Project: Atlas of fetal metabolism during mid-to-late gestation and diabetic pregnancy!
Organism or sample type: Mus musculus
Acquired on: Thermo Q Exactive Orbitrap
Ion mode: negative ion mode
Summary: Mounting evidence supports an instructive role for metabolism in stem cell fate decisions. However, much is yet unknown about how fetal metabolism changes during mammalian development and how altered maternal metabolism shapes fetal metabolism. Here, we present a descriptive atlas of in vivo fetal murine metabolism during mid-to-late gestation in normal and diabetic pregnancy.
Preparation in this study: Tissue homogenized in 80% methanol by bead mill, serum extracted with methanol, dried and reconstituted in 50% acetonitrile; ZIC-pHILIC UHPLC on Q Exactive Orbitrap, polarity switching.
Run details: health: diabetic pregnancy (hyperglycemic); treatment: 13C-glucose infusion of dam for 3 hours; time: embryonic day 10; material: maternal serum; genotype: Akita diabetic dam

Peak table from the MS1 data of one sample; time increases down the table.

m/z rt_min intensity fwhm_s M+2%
344.1001 3.31 2.5e4 25 -
266.0396 3.31 2.4e4 28 -
182.9758 3.31 2.0e4 31 -
299.0884 3.31 2.0e4 51 -
238.9844 3.31 1.5e4 22 -
103.0103 3.37 1.1e5 22 -
103.0252 3.37 1.0e5 74 -
203.9881 3.37 3.2e4 22 -
208.0268 3.37 2.9e4 35 -
197.9562 3.37 2.9e4 89 -
204.0343 3.37 2.9e4 29 -
252.0863 3.37 1.6e4 19 -
200.1274 3.37 1.6e4 16 -
179.0333 3.42 5.3e5 29 -
390.9671 3.42 6.3e4 41 -
133.0505 3.42 3.7e4 49 -
182.0443 3.42 3.3e4 35 -
224.0813 3.42 2.8e4 255 -
392.9640 3.42 2.6e4 35 -
140.9764 3.42 2.1e4 96 -
320.8937 3.42 1.9e4 48 -
204.0863 3.42 1.5e4 22 -
219.1052 3.47 6.2e4 52 -
298.9119 3.47 5.1e4 112 -
212.0331 3.47 4.9e4 19 -
378.0300 3.47 3.4e4 29 -
232.1176 3.47 2.4e4 51 -
181.0851 3.47 2.3e4 41 -
188.0333 3.47 1.7e4 26 -
436.1120 3.47 1.7e4 16 -
87.0157 3.47 1.7e4 19 -
189.0323 3.47 1.7e4 29 -
86.0231 3.47 1.5e4 48 -
236.1723 3.47 1.4e4 19 -
259.0129 3.53 1.9e5 45 -
207.0858 3.53 1.2e5 32 13
233.9828 3.53 1.2e5 22 -
440.0746 3.53 1.1e5 16 -
423.0882 3.53 1.0e5 22 -
215.0717 3.53 7.7e4 19 -
